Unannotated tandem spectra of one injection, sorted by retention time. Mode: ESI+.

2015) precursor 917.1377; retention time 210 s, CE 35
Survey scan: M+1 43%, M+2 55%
{"ms2": [[112.8963,100],[307.0453,13],[345.0013,85],[380.9783,21]]}

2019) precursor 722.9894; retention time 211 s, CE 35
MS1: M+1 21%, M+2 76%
{"ms2": [[112.8960,7],[140.1582,4],[175.0023,7],[307.0451,100],[345.0012,30],[418.9335,22],[617.2123,6],[651.0411,7]]}

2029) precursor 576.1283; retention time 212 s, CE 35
{"ms2": [[175.0023,12],[307.0452,100],[308.0486,61]]}

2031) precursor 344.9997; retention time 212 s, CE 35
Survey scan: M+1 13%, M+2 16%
{"ms2": [[136.8350,18],[191.2050,18],[212.9587,41],[219.1816,20],[345.0010,100]]}

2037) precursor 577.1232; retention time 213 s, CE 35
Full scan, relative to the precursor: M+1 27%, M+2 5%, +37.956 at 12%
{"ms2": [[175.0025,5],[176.9998,6],[307.0452,37],[308.0489,29],[309.0430,100]]}

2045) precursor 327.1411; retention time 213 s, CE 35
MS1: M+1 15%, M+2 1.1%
{"ms2": [[59.0608,100],[137.0464,5]]}

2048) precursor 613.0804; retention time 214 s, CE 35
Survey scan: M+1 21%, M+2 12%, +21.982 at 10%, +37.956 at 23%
{"ms2": [[212.9582,11],[345.0013,100]]}

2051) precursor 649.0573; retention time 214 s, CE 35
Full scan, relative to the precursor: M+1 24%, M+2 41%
{"ms2": [[112.8963,100],[307.0453,12],[345.0014,35]]}

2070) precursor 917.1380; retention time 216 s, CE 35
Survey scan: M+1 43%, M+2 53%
{"ms2": [[112.8963,100],[307.0446,14],[345.0013,79],[380.9781,23]]}

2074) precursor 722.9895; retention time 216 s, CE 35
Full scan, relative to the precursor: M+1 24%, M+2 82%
{"ms2": [[112.8962,6],[307.0453,100],[345.0007,25],[418.9339,15],[586.3118,5],[651.0361,7]]}

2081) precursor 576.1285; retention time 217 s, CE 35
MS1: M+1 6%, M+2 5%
{"ms2": [[175.0023,11],[307.0452,100],[308.0486,59]]}

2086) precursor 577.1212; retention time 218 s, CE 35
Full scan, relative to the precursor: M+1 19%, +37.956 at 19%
{"ms2": [[175.0018,6],[176.9998,9],[307.0452,38],[308.0483,28],[309.0430,100]]}

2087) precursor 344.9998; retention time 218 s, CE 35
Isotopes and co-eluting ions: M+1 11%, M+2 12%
{"ms2": [[72.0312,20],[86.0973,20],[212.9580,45],[280.9615,19],[345.0023,100]]}

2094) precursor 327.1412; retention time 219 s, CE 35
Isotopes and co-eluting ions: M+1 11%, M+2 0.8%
{"ms2": [[59.0608,100],[137.0464,4]]}

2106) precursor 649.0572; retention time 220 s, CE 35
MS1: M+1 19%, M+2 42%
{"ms2": [[112.8963,100],[307.0457,12],[345.0012,34]]}

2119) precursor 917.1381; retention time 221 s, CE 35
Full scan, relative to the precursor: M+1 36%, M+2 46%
{"ms2": [[112.8963,100],[307.0449,11],[345.0013,81],[380.9780,23]]}

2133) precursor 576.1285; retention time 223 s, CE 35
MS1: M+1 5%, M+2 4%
{"ms2": [[175.0024,14],[307.0451,100],[308.0485,56]]}

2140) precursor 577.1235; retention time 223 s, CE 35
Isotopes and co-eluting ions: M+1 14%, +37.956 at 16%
{"ms2": [[64.0063,4],[132.9948,4],[175.0020,5],[176.9999,6],[233.1995,5],[307.0451,34],[308.0483,27],[309.0430,100]]}

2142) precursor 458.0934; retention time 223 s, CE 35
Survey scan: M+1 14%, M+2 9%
{"ms2": [[91.9259,5],[149.9754,5],[149.9943,5],[190.0133,100],[221.2402,4],[307.0455,38],[329.0276,7]]}

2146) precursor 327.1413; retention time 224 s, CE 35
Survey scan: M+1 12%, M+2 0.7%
{"ms2": [[59.0608,100]]}

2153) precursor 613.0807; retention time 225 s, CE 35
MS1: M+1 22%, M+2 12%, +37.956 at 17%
{"ms2": [[212.9580,8],[345.0009,100]]}

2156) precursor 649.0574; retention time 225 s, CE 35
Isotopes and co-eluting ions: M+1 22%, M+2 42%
{"ms2": [[112.8963,100],[306.8409,4],[307.0451,12],[345.0014,38]]}

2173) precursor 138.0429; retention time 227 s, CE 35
{"ms2": [[55.0294,29],[56.0134,31],[110.0353,57],[111.0387,72],[120.0391,44],[138.0432,100]]}

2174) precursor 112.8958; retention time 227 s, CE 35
{"ms2": [[51.0371,51],[90.1668,53],[112.8960,100]]}

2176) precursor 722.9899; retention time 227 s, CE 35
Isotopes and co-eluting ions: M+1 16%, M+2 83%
{"ms2": [[78.0504,9],[112.8960,23],[145.0048,15],[149.9838,12],[149.9924,9],[150.0023,13],[307.0452,100],[345.0011,54],[388.3970,11],[418.9337,23],[474.5684,11]]}

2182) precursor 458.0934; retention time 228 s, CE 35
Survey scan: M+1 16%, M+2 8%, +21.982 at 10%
{"ms2": [[114.8934,7],[190.0133,100],[256.7978,8],[307.0448,43],[329.0271,14]]}

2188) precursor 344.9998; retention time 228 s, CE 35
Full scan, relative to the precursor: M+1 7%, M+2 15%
{"ms2": [[72.0811,52],[76.8839,29],[86.0967,100],[99.8638,36],[112.8960,52],[128.0954,36],[141.1074,30],[185.1654,38],[242.7835,31],[345.0009,100]]}

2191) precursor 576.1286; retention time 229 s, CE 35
{"ms2": [[53.0563,24],[63.9884,19],[63.9905,24],[262.9442,29],[307.0447,100],[308.0491,73],[502.4339,24]]}

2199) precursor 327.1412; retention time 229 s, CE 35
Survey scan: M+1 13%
{"ms2": [[59.0608,100],[59.9664,4],[77.9197,5],[98.9846,7],[244.2496,4],[305.0280,5]]}

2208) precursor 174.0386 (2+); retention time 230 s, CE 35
{"ms2": [[68.7875,11],[100.0762,100],[125.3445,10],[128.8947,11],[156.1501,14],[174.0391,47],[178.8033,12],[187.4330,10],[194.0040,10],[200.4503,10],[204.4617,11],[219.9339,11],[236.4906,11],[257.9077,12]]}

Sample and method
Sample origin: Vibrio cholerae
Instrument: Thermo Fusion Orbitrap
Method: hilic pos
Material: bacterial cells
Strain: N16961 background
Run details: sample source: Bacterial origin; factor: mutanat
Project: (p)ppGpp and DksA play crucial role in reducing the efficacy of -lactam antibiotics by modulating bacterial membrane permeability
